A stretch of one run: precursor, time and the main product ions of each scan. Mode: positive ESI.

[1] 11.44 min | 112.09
100.9573|1.3%;
107.0130|1.3%;
112.0872|100.0%

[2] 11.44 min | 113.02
101.9465|100.0%

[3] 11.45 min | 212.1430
116.9721|3.2%;
117.9792|3.0%;
120.0808|28.6%;
171.0979|3.2%;
181.1010|29.2%;
185.7989|3.0%;
197.1318|3.4%;
212.1429|100.0%

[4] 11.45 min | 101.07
101.0349|75.5%;
101.0713|100.0%;
101.0792|13.4%;
101.1076|23.8%

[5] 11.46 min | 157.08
111.0749|3.0%;
115.9643|100.0%;
133.9746|20.0%;
157.0837|23.4%

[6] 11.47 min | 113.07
102.9544|4.1%;
106.9498|4.6%;
113.0713|100.0%

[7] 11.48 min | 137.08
109.0648|8.4%;
109.1011|3.5%;
110.0717|21.8%;
120.0556|1.8%;
137.0821|100.0%

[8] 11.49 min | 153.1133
101.0119|2.8%;
107.0857|3.0%;
109.0761|3.5%;
109.1010|3.4%;
110.0715|12.0%;
111.0801|6.1%;
111.0920|20.5%;
112.0355|2.6%;
112.0872|100.0%;
117.9596|5.3%;
135.1165|2.8%;
135.9696|2.5%;
136.0869|24.8%;
153.1129|55.5%

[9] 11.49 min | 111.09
110.0715|2.1%;
111.0561|1.1%;
111.0674|2.7%;
111.0919|100.0%

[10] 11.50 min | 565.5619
216.7842|2.3%;
281.2950|13.4%;
282.2785|99.8%;
299.3060|14.9%;
309.3265|19.2%;
310.3098|100.0%;
327.3351|16.4%;
407.0889|2.6%;
412.5050|2.7%

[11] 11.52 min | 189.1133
107.0606|46.0%;
148.0867|60.1%;
172.0865|2.3%;
189.1133|100.0%

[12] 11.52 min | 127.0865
106.8722|2.0%;
109.0762|34.1%;
109.1015|2.7%;
110.0603|7.6%;
116.9721|3.4%;
127.0867|100.0%

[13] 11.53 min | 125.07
107.0605|1.1%;
108.0571|0.8%;
108.0641|1.2%;
125.0710|100.0%

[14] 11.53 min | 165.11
107.0607|20.5%;
123.0917|1.6%;
124.0870|20.6%;
148.0868|63.4%;
165.1134|100.0%

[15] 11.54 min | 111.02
100.0142|16.4%;
102.9565|100.0%;
106.0153|54.5%

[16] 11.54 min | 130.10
112.9669|3.4%;
113.9639|100.0%;
130.0973|2.6%

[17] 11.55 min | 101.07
100.9568|3.9%;
101.0712|100.0%

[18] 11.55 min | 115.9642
115.9643|100.0%;
116.0822|3.3%;
116.1072|13.3%;
116.1434|12.4%

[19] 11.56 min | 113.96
100.0062|37.5%;
113.9639|100.0%

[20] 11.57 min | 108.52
108.0812|100.0%

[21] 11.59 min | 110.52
108.7002|100.0%

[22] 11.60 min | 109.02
109.0650|26.5%;
109.0764|100.0%;
109.1014|58.1%

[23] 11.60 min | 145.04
103.9559|12.8%;
104.0088|4.4%;
121.9663|91.7%;
122.0194|100.0%

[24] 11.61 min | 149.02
103.0544|0.5%;
103.9562|0.7%;
105.0336|15.0%;
107.9068|0.6%;
107.9505|5.2%;
111.0439|0.7%;
113.9638|2.8%;
121.0287|13.9%;
121.0394|2.2%;
121.1012|2.6%;
121.9662|5.8%;
125.9611|3.3%;
128.9509|0.5%;
130.9664|10.7%;
131.0491|2.8%;
132.9645|1.0%;
141.9694|2.9%;
141.9866|0.5%;
149.0232|100.0%

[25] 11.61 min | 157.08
113.9637|3.7%;
115.9644|100.0%;
116.9723|2.8%;
126.9555|6.5%;
133.9503|4.0%;
133.9758|18.8%;
139.1117|2.1%;
144.9660|2.1%;
157.0836|17.6%

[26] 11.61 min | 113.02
102.9704|54.2%;
113.0235|100.0%

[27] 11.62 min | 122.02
103.9558|3.0%;
104.0091|3.2%;
113.9634|1.0%;
116.9663|43.4%;
122.0194|100.0%

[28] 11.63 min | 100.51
100.0247|1.2%;
100.0760|100.0%;
100.1124|10.2%;
100.9570|7.8%

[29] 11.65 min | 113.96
113.9639|100.0%;
114.0915|74.9%

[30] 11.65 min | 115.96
110.9591|59.2%;
113.9640|100.0%

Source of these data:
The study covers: Homo sapiens, Felis catus
Acquired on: qExactive
Preparation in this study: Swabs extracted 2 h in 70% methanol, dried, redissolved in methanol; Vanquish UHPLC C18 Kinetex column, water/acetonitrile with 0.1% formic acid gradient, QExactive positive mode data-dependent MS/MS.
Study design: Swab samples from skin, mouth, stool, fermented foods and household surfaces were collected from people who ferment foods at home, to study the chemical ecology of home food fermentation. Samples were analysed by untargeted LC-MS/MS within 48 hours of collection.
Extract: 70% methanol swab extract
Method: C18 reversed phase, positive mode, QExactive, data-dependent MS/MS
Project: Fermentation Festival Samples GNPS
Accession: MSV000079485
